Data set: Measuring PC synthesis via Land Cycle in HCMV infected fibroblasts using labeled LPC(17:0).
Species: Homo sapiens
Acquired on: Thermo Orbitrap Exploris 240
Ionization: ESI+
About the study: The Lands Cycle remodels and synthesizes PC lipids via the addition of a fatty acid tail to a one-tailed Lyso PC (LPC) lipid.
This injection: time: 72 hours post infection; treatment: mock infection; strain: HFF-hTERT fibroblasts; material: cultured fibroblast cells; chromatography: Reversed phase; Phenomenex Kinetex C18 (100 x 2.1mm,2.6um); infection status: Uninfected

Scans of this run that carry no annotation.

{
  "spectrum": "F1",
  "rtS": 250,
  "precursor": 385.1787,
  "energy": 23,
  "ms2": [[82.0259,96],[83.0869,97],[342.0464,99],[353.0132,103],[385.1778,1000]]
}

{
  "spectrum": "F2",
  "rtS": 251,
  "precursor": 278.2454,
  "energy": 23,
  "ms2": [[76.0292,165],[103.9549,181],[199.0572,174],[278.2461,1000]]
}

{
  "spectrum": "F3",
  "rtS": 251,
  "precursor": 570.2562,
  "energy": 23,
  "ms2": [[88.0359,48],[184.0734,103],[279.7880,44],[371.2300,52],[414.6885,56],[440.4618,46],[443.7039,48],[489.6948,53],[570.2567,1000]]
}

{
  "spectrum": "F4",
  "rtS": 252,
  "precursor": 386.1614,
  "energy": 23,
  "ms2": [[62.0609,187],[165.9135,225],[171.8375,194],[381.8090,222],[386.1567,1000]]
}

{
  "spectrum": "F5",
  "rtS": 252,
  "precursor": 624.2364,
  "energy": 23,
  "ms2": [[184.0735,929],[214.9464,528],[221.0854,531],[295.1038,1000],[409.9344,504],[475.1442,472],[517.6263,503]]
}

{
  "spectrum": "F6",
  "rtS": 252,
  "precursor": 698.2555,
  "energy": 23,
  "ms2": [[80.9479,398],[173.9791,307],[175.8203,311],[183.0383,349],[225.0424,405],[239.0951,1000],[248.9168,388],[295.1044,833],[365.3100,370],[369.1214,483]]
}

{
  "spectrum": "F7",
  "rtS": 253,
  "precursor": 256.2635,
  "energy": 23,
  "ms2": [[256.2634,1000]]
}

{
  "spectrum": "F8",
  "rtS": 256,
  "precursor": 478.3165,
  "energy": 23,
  "ms2": [[72.9488,962],[78.8910,833],[85.9556,837],[96.0833,903],[104.9576,993],[119.1525,861],[122.9630,902],[337.2740,901],[404.4211,1000],[451.0827,924]]
}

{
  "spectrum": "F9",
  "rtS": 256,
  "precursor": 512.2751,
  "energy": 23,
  "ms2": [[91.8896,112],[91.9245,98],[133.0867,125],[153.8837,104],[164.0085,433],[171.8329,120],[175.7877,116],[184.0733,417],[306.3179,135],[311.8848,105],[327.2006,102],[357.9256,112],[468.3568,113],[469.2321,1000],[512.2740,845]]
}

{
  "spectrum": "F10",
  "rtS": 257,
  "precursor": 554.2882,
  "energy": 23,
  "ms2": [[117.1152,365],[191.9953,383],[207.9480,435],[215.0906,472],[215.1055,379],[233.8580,378],[235.0909,373],[295.0085,1000],[313.0182,551],[414.2714,590],[419.7457,417]]
}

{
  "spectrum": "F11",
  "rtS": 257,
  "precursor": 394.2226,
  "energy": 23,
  "ms2": [[73.0163,583],[88.9783,693],[104.8577,484],[115.8718,534],[157.1004,864],[202.0657,1000],[209.8642,596]]
}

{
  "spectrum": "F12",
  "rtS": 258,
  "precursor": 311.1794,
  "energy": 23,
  "ms2": [[51.3446,962],[55.9734,787],[74.6633,826],[82.0555,781],[128.2597,843],[135.2053,766],[145.1935,709],[152.3267,1000],[201.8974,869]]
}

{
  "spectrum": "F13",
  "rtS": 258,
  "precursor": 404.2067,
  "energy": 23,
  "ms2": [[51.0311,864],[224.2392,1000],[317.3943,986],[395.6979,979]]
}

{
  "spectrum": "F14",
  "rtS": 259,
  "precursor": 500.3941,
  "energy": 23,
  "ms2": [[82.8818,82],[184.0731,141],[293.3011,97],[457.2333,115],[482.3843,178],[500.3946,1000]]
}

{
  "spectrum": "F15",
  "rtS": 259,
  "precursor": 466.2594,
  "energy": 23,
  "ms2": [[66.0641,136],[248.2188,134],[305.0700,161],[325.2731,1000]]
}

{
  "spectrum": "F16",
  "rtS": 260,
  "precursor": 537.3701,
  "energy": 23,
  "ms2": [[59.9491,114],[84.9818,93],[88.9781,95],[147.9870,94],[184.0734,1000],[299.0624,130],[300.0616,99],[416.0380,122],[469.5501,114],[504.1078,127],[537.3669,193]]
}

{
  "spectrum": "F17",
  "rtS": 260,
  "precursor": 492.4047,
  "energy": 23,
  "ms2": [[54.9520,738],[98.9670,771],[100.0239,978],[219.1090,1000],[256.0707,783],[275.7651,826],[405.1296,786]]
}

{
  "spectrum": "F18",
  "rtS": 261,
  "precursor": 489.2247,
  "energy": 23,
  "ms2": [[65.0772,41],[80.9579,54],[96.1032,37],[114.1356,39],[176.0962,49],[257.0822,42],[261.8783,40],[331.9458,36],[349.2737,46],[384.9664,39],[418.9921,46],[426.9205,44],[446.2354,79],[489.2251,1000]]
}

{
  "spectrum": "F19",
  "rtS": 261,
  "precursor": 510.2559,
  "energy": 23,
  "ms2": [[56.9713,45],[63.0085,38],[63.0370,43],[164.0764,44],[184.0734,248],[185.0775,58],[191.8282,44],[466.4429,43],[510.2569,1000]]
}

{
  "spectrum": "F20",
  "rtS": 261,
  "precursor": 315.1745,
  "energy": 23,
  "ms2": [[53.0818,923],[103.8818,969],[225.1635,845],[226.0488,1000]]
}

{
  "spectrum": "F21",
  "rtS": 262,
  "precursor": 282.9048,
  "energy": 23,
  "ms2": [[61.9337,864],[176.9323,878],[249.2641,1000],[266.2053,815]]
}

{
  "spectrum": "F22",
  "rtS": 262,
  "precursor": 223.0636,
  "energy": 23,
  "ms2": [[97.8601,132],[178.8324,109],[207.1007,115],[223.0640,1000]]
}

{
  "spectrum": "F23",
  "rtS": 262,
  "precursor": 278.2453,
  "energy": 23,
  "ms2": [[66.0669,175],[137.0438,163],[142.0400,142],[193.2146,173],[278.2449,1000]]
}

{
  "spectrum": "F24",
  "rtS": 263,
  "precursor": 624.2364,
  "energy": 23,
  "ms2": [[77.8969,242],[165.8184,217],[173.1857,208],[184.0730,1000],[579.0849,252]]
}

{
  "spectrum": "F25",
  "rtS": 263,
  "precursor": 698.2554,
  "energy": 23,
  "ms2": [[107.9669,699],[149.0448,479],[221.0847,752],[295.1061,825],[299.0625,482],[316.1147,476],[369.1224,1000],[409.2227,534],[446.3180,470]]
}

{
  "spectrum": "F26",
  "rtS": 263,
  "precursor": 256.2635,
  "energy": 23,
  "ms2": [[256.2633,1000]]
}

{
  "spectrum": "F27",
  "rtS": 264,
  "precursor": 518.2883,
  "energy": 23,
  "ms2": [[71.0650,183],[146.9814,196],[203.0850,951],[377.2675,174],[385.1991,166],[459.2476,1000],[481.4437,198]]
}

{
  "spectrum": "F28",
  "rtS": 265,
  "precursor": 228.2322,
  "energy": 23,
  "ms2": [[102.0912,5],[228.2320,1000]]
}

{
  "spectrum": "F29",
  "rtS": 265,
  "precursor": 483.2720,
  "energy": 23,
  "ms2": [[75.9987,814],[133.0860,1000],[269.1180,766],[393.4860,816]]
}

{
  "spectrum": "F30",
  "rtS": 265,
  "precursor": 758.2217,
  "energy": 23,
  "ms2": [[121.0340,53],[149.0447,54],[161.8988,39],[167.0557,88],[221.0845,108],[225.0436,69],[238.9980,47],[239.0950,202],[281.0505,241],[295.1036,60],[299.0618,1000],[355.0697,342],[359.0287,440],[415.0367,416],[429.0886,572],[491.9483,40],[503.1062,446],[503.1480,53],[562.9286,47],[673.3195,40],[758.2280,76]]
}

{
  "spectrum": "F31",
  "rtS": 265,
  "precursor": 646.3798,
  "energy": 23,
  "ms2": [[141.9018,786],[171.0315,655],[184.0736,988],[274.9987,643],[276.2896,707],[336.7824,690],[441.3596,800],[590.6009,1000]]
}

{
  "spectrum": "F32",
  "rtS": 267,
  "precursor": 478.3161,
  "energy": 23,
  "ms2": [[70.9314,634],[180.1898,709],[185.0153,688],[230.2077,589],[337.2741,1000],[338.6964,895],[362.7759,722],[364.7106,709]]
}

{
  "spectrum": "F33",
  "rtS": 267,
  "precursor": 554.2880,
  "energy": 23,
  "ms2": [[61.2325,136],[66.0272,133],[79.6909,129],[98.7012,129],[118.8586,124],[128.6349,161],[277.3871,151],[310.4438,130],[413.2682,1000]]
}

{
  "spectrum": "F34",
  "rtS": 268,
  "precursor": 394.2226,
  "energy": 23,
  "ms2": [[146.9034,855],[146.9112,1000],[286.7263,939]]
}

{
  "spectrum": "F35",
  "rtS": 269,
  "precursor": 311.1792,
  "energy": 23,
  "ms2": [[59.8869,812],[79.1029,847],[127.0464,1000],[254.0093,938]]
}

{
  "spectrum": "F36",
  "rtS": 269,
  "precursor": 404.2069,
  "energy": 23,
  "ms2": [[51.8928,889],[51.9977,811],[52.6271,908],[54.1865,941],[59.2168,863],[59.4142,783],[60.8369,866],[75.8049,904],[78.6037,834],[85.2177,1000],[87.0494,999],[130.2536,878],[132.1629,865]]
}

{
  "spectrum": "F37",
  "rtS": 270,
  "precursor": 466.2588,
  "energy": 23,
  "ms2": [[57.0427,240],[126.8373,259],[213.8893,228],[224.0582,244],[325.2741,1000]]
}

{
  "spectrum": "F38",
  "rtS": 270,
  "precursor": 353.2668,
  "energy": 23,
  "ms2": [[61.0298,61],[103.0049,62],[168.0887,56],[254.0753,56],[263.7557,66],[323.2392,61],[353.2667,1000]]
}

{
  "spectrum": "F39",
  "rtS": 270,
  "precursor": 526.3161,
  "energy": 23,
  "ms2": [[72.0018,183],[88.9782,219],[114.8371,202],[133.0865,297],[164.0083,527],[184.0736,669],[234.0967,184],[248.9167,212],[327.2012,667],[328.9777,180],[358.3702,207],[385.2754,993],[483.2475,1000]]
}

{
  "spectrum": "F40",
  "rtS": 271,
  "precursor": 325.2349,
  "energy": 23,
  "ms2": [[156.0200,44],[228.8658,50],[308.2596,51],[325.2354,1000]]
}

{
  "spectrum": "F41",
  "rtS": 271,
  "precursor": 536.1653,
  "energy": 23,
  "ms2": [[73.8872,103],[97.8809,86],[184.0733,1000],[260.0230,85],[281.0499,139],[299.0620,385],[415.0362,196],[501.7275,93],[503.1081,113]]
}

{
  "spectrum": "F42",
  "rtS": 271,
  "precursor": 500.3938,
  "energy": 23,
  "ms2": [[54.0851,64],[104.1067,98],[184.0730,223],[329.6587,79],[359.6602,73],[370.1064,64],[482.3847,195],[500.3951,1000]]
}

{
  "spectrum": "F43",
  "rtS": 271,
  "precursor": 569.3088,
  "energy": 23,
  "ms2": [[155.0102,764],[206.9922,609],[240.8602,558],[263.3064,547],[271.3393,555],[272.3193,536],[327.2893,1000],[349.9839,639],[388.9986,581],[426.0252,592],[457.2429,620]]
}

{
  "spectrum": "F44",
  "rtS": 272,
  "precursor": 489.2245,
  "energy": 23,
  "ms2": [[102.1245,39],[295.2496,36],[314.2412,41],[418.9955,71],[446.2358,66],[489.2250,1000]]
}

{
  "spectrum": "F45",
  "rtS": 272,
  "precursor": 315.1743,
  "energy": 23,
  "ms2": [[65.0861,820],[96.0036,886],[108.0731,1000],[163.1368,919],[288.8916,890]]
}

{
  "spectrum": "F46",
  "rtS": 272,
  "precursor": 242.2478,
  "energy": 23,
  "ms2": [[79.9024,7],[86.8901,6],[147.9580,6],[242.2478,1000]]
}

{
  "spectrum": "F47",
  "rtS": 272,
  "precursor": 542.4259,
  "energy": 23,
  "ms2": [[59.0149,418],[89.0599,588],[133.0858,819],[214.9718,496],[255.9279,586],[417.7407,562],[481.2023,842],[511.9356,480],[525.3979,1000]]
}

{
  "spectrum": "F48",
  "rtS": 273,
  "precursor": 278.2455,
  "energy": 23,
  "ms2": [[103.0606,177],[167.0341,175],[177.1321,196],[278.2452,1000]]
}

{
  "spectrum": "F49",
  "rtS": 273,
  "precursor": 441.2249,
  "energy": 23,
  "ms2": [[51.9292,21],[81.8999,20],[174.1114,21],[420.2607,22],[441.2246,1000]]
}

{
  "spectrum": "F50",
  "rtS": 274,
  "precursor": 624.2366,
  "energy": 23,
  "ms2": [[110.0976,248],[139.9243,288],[156.9566,324],[184.0734,1000],[221.0848,294],[295.1031,288],[321.8939,242],[357.2087,270],[376.3535,260],[409.8897,244],[426.9080,245]]
}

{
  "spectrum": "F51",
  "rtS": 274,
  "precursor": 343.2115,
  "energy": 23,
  "ms2": [[135.8991,942],[228.0958,1000],[292.9726,1000]]
}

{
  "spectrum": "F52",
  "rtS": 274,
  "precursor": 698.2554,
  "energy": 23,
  "ms2": [[168.8329,408],[181.9012,358],[221.0841,683],[230.9328,342],[239.0957,413],[261.9772,342],[285.2914,362],[295.1037,791],[355.6633,322],[365.8529,364],[369.1225,1000],[583.1575,352]]
}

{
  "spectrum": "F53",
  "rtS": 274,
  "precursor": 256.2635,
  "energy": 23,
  "ms2": [[256.2632,1000]]
}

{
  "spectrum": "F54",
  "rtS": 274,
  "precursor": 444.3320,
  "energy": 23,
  "ms2": [[73.0239,898],[77.9018,781],[205.0432,1000],[223.8071,820],[419.7047,899]]
}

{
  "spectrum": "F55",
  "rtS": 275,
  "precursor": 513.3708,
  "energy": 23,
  "ms2": [[65.9214,47],[104.1070,302],[132.1154,53],[184.0734,939],[297.3016,51],[495.3629,127],[513.3712,1000]]
}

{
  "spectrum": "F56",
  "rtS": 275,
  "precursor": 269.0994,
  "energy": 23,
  "ms2": [[107.1036,5],[121.9885,5],[157.0130,9],[193.9568,5],[201.8636,5],[269.0995,1000]]
}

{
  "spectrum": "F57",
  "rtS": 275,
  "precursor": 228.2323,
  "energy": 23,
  "ms2": [[107.9989,6],[228.2321,1000]]
}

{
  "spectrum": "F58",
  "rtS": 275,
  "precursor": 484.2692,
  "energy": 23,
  "ms2": [[63.9626,153],[89.0596,197],[133.0859,188],[147.1816,182],[174.1862,163],[197.8819,147],[222.0519,146],[263.0948,160],[299.8644,189],[467.3564,173],[484.2745,1000]]
}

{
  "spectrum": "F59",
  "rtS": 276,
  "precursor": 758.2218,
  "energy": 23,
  "ms2": [[124.9219,39],[149.0448,85],[158.8591,45],[167.0555,86],[184.0727,47],[202.1546,36],[221.0848,135],[225.0428,83],[239.0955,244],[281.0513,275],[295.1036,73],[299.0617,1000],[341.0176,87],[355.0705,411],[359.0292,319],[407.4901,37],[415.0370,446],[429.0888,666],[448.7578,43],[503.1066,580],[758.2293,55]]
}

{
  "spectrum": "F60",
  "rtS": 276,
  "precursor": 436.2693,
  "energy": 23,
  "ms2": [[88.9783,1000],[161.1498,878],[289.9853,880],[349.7472,890],[380.4589,857],[419.0751,825]]
}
